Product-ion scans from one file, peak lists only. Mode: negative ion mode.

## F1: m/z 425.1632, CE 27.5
59.0125  8
103.9190  10
113.0595  5
143.0705  5
165.1276  65
187.0063  7
199.0044  6
201.0215  11
213.1486  8
365.1416  100
366.1448  10
383.1524  10
397.1317  9

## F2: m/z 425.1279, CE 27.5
59.0125  18
83.0488  8
87.0075  58
102.9847  7
107.0491  61
108.0205  9
113.0419  13
134.0364  13
141.0370  65
149.0083  9
152.0107  16
159.0478  13
167.0341  32
177.0187  7
178.0264  19
249.0952  7
295.1008  100
383.1168  13

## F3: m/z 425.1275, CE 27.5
59.0125  14
87.0075  48
89.0054  10
103.0024  6
112.9868  7
134.0363  19
135.0441  10
135.0804  9
149.0082  16
167.0342  11
177.0183  11
178.0262  37
179.0337  10
275.0921  13
293.1039  7
295.1007  100
296.1043  9
383.1165  9

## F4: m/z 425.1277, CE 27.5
56.9791  100
59.0125  27
74.9897  57
89.0055  21
117.0005  22
118.9798  49
134.0363  5
179.0011  28

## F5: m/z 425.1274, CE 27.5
58.9947  15
59.0125  8
102.9847  100
109.0283  6
120.9953  5
134.0363  17
135.0444  4
149.0082  5
293.1030  18

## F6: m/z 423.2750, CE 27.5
165.1275  6
183.1382  100
184.1415  5
195.1384  16
213.1491  14
227.1283  6
361.2747  9
423.2754  34

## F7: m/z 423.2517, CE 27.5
78.9578  14
110.9842  9
167.0106  10
255.2327  100
256.2360  8
423.2520  18

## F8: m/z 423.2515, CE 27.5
78.9577  12
110.9841  9
167.0106  11
255.2327  100
256.2361  9
423.2516  16

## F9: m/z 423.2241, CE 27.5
59.0125  100
96.9589  8

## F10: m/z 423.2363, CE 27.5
59.0125  19
84.0204  14
97.0280  14
97.0646  12
99.0441  5
171.1017  32
193.0838  38
193.1220  8
209.1177  7
225.1491  16
233.1168  7
255.2318  5
264.0972  14
279.1194  5
341.2327  100
342.2353  8
363.2039  16
423.2368  5

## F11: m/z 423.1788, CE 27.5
59.0125  100
69.8906  36
71.0125  83
85.0282  26
87.0076  20
89.0232  63
96.9588  41
101.0233  77
113.0233  31
118.9795  75
119.0337  24
120.9953  44
149.0081  18
161.0448  23
179.0559  44
221.0657  16
291.0868  17
423.1787  87

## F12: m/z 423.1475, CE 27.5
59.0125  39
69.0333  28
70.9645  9
83.0487  7
96.9589  7
103.9189  9
137.0960  51
171.1016  12
209.1180  48
213.1494  8
227.1284  6
241.0532  11
255.0685  61
285.0428  19
299.0585  100
300.0616  9
363.1270  16
423.1497  40

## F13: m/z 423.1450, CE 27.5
65.0020  5
83.0127  3
107.0128  7
125.0233  9
151.0028  23
161.0234  8
172.0520  4
175.0394  4
196.0521  3
224.0477  5
264.0429  3
271.1337  7
309.0405  14
322.0475  4
323.0561  7
334.0471  3
379.1184  15
423.1449  100

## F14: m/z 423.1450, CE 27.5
63.0226  9
65.0020  24
83.0126  16
107.0127  35
125.0235  21
151.0028  100
167.0343  8
172.0523  16
243.1388  83
244.1433  6
271.1339  38
297.1138  7
309.0406  7
377.1393  8
395.1490  18
405.1346  66
406.1364  9
423.1451  83

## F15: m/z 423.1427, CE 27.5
59.0125  7
71.0125  9
83.0126  10
87.0074  5
99.0074  10
111.0076  7
145.0132  11
154.9977  6
183.1381  10
195.1385  9
213.1489  100
214.1530  6
341.1597  16

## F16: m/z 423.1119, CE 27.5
58.9948  16
59.0125  12
79.9561  12
87.0074  6
96.9589  53
102.9848  100
120.9954  4
163.0061  4

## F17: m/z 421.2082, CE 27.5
59.0125  100
71.0125  5
79.9561  7
96.9589  28
421.2073  12

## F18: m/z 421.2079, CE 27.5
59.0125  100
96.9588  22

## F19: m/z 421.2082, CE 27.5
59.0125  100
71.0125  5
79.9561  7
96.9589  28
421.2073  12

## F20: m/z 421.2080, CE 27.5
59.0125  100
96.9589  5

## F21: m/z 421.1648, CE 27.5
59.0125  8
69.9397  4
70.0285  12
71.0489  14
87.0551  5
96.9589  7
99.0439  6
130.0321  9
146.0812  80
147.0590  4
217.1190  19
277.1224  100
278.1259  5
421.1663  7

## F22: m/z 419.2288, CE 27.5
59.0125  100
71.0125  19
89.0231  27
101.0231  11
113.0233  8
119.0338  11
179.0554  6
419.2252  4

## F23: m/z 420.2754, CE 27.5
121.0284  100
420.2750  57

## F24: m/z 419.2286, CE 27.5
59.0125  100

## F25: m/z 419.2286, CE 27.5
59.0125  23
87.0439  100

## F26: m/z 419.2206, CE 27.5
59.0124  100
61.9869  13
69.9356  72
96.9589  17
99.0079  17
125.0233  14
130.0880  14
178.8829  26

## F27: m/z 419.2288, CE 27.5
59.0125  98
87.0439  100

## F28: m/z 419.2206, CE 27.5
59.0125  100
130.9408  15
178.8829  28
277.8474  14
336.9393  21
392.7005  16
416.3601  17

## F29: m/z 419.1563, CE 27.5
59.0125  33
96.9588  100
133.0285  9
135.0438  12
161.0236  40
176.0395  7
179.0345  12
191.0548  9
225.2679  6

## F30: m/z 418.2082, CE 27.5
59.0125  29
71.0124  8
85.0281  6
101.0232  8
113.0232  4
165.1276  6
183.1380  19
195.1385  10
213.1491  100
214.1524  7
227.1285  16
247.1373  9
256.1551  7

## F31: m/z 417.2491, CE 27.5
59.0125  81
71.0125  100
73.0282  30
83.0126  11
85.0282  36
89.0231  39
95.0126  7
99.0076  11
101.0232  65
113.0233  43
119.0338  16
143.0339  5
159.0289  6
161.0446  42
195.1379  5
357.1907  6
375.2012  11
417.2513  27

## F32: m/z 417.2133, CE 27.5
59.0125  100

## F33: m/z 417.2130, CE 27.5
59.0125  35
71.0125  14
79.9560  22
87.0073  15
89.0233  5
96.9588  100
98.9544  7
101.0232  8
113.0231  6
161.0446  6
417.2119  12

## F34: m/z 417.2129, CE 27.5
59.0125  73
71.0125  36
73.0282  31
83.0126  8
85.0280  7
89.0232  15
101.0232  34
113.0232  12
119.0337  4
195.1385  18
213.1486  7
357.1919  16
375.2020  38
376.2064  4
417.2128  100

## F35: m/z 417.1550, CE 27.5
59.0125  100
71.0125  16
73.0281  5
85.0282  6
89.0231  8
101.0232  12
113.0232  6
161.0443  5
213.1490  7
339.1230  4
375.2020  11

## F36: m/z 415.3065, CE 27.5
52.9926  18
59.0124  59
84.0840  18
120.8777  20
132.8510  19
160.8415  57
162.8382  100
342.7945  21

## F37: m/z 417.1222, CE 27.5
57.0332  11
59.0124  7
71.0124  4
120.9953  100
329.1055  11
417.1223  58

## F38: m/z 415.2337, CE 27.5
59.0125  100
71.0125  12
85.0282  4
89.0231  7
96.9589  7
101.0232  7
113.0232  5
373.2227  9

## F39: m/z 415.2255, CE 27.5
78.9578  4
152.9949  22
279.2327  100
280.2362  10
415.2247  7

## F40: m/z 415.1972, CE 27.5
59.0125  65
71.0125  23
73.0282  10
83.0125  6
85.0282  14
89.0231  7
99.0075  3
101.0232  21
113.0233  10
119.0340  3
355.1755  12
373.1865  34
374.1891  3
415.1969  100

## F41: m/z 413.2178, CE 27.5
58.0045  5
59.0125  100
71.0125  58
72.9918  5
85.0282  11
87.0075  8
89.0231  78
95.0126  5
101.0232  44
113.0233  28
119.0338  34
143.0343  7
161.0444  6
179.0551  17
233.1542  81
234.1584  6
283.1180  9
413.2170  31

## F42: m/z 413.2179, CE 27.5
59.0125  100
71.0125  8
85.0283  4
101.0231  6
371.2071  9

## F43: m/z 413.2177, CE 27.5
59.0125  100
71.0126  8
85.0282  5
101.0232  6
371.2078  9

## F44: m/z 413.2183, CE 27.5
59.0125  100
71.0126  4

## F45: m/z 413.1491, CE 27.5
59.0125  96
132.9811  4
174.9915  17
195.1383  14
213.1488  6
297.1011  6
299.1176  20
311.1175  71
312.1201  5
413.1491  100

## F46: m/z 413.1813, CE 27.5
59.0125  100
71.0126  5
102.9847  8

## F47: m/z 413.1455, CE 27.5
55.0176  5
59.0125  7
69.0333  100
97.0283  19
99.0076  26
141.0184  8
185.0083  72
413.1424  8

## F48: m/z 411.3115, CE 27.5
195.1384  12
213.1490  11
215.1646  100
216.1680  6
411.3110  8

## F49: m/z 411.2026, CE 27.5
57.0332  2
59.0125  23
71.0126  18
72.9920  2
73.0282  4
83.0126  3
83.0490  1
85.0283  8
89.0232  8
96.9589  8
99.0077  1
101.0233  11
113.0232  4
119.0338  2
187.1476  2
231.1386  16
249.1492  4
411.2024  100

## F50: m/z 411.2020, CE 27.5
57.0332  8
59.0125  75
71.0125  29
73.0281  6
83.0125  5
85.0282  9
89.0231  12
96.9590  12
101.0232  19
102.9848  9
104.9806  13
113.0230  11
119.0336  5
192.1149  4
207.1383  29
213.1484  6
231.1387  6
411.2017  100

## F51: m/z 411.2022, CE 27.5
57.0332  26
59.0125  71
69.0332  4
71.0125  12
85.0282  7
96.9589  9
101.0232  6
102.9847  13
108.0205  53
109.0284  31
137.0963  8
152.0105  53
153.0186  18
192.1147  15
207.1384  100
208.1418  7
315.0718  8
411.1994  5

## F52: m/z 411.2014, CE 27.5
57.0332  5
59.0125  100
69.0332  5
71.0125  5
96.9588  5
109.0283  9
153.0184  13
207.1383  16

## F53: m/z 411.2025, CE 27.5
59.0125  100

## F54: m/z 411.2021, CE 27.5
59.0125  100
71.0125  13
73.0281  12
89.0231  4
96.9589  5
101.0231  13
113.0232  6

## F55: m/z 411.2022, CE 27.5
57.0332  25
59.0125  70
71.0125  10
96.9589  7
101.0234  4
102.9847  19
108.0205  29
109.0285  16
137.0962  7
152.0105  31
153.0186  9
192.1149  13
207.1384  100
208.1416  6
281.1215  6

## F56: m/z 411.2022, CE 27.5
57.0332  26
59.0125  71
69.0332  4
71.0125  12
85.0282  7
96.9589  9
101.0232  6
102.9847  13
108.0205  53
109.0284  31
137.0963  8
152.0105  53
153.0186  18
192.1147  15
207.1384  100
208.1418  7
315.0718  8
411.1994  5

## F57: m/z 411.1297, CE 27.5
59.0125  16
71.0126  4
96.9589  6
108.0205  39
109.0283  87
152.0105  36
153.0183  100
315.0721  7
411.1291  33

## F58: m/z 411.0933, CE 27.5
96.9589  7
190.9981  5
192.0057  92
207.0292  100
208.0324  4

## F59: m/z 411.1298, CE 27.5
57.0333  5
58.9947  7
59.0125  20
71.0125  10
85.0282  7
96.9590  9
101.0231  5
102.9847  39
108.0205  98
109.0284  59
120.9953  6
152.0105  95
153.0185  30
207.1384  16
281.1218  12
315.0722  14
411.1293  100

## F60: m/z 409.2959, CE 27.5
183.1383  17
195.1383  24
213.1490  100
214.1524  6
409.2959  9

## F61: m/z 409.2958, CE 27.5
183.1382  16
195.1384  24
213.1490  100
214.1524  6
241.2170  7
409.2948  7

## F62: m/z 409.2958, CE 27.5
183.1383  12
195.1382  21
213.1489  100
214.1525  6
409.2950  11

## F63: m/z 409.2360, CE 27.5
78.9577  67
152.9949  100
213.1489  7
409.2355  14

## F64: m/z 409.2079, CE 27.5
59.0125  100

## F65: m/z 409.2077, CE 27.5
59.0125  100

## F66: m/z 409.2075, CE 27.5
59.0125  100

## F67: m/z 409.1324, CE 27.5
58.9947  18
102.9847  100
120.9953  6
163.0061  4

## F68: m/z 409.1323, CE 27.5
59.0125  13
70.0766  5
73.9818  5
87.0074  36
89.0052  4
102.9845  6
199.1117  6
205.1055  10
217.1225  13
223.1153  8
227.1071  4
233.1000  8
251.1106  48
252.1140  5
261.0950  5
279.1057  100
280.1090  9
367.1212  8

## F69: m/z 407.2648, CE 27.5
59.0125  100

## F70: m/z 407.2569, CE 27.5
59.0124  55
78.9577  61
96.9587  13
100.1185  7
110.9840  7
152.9948  100
167.0101  8
239.2011  56
269.7868  7
275.0912  8

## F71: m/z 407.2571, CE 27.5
59.0125  100
62.9039  18
78.9579  39
130.8763  18
145.0975  30
239.2012  35
240.2186  21
265.1487  19
308.8835  18

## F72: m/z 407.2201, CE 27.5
78.9577  100
96.9684  8
152.9948  83
171.0054  61

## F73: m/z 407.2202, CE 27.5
78.9577  100
96.9684  9
152.9949  83
171.0055  67

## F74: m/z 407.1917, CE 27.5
59.0125  52
71.0125  29
87.0075  18
89.0232  23
101.0232  15
112.9869  14
113.0234  9
133.0285  36
134.0363  80
137.0234  9
171.1016  18
177.0185  19
178.0263  28
209.1176  18
227.1283  41
275.0925  100
276.0954  9
407.1920  33

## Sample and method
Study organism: Taraxacum mongolicum
Mass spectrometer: Q Exactive
Project: Reference metabolome of Taraxacum mongolicum, several tissues, redundant spectra removed
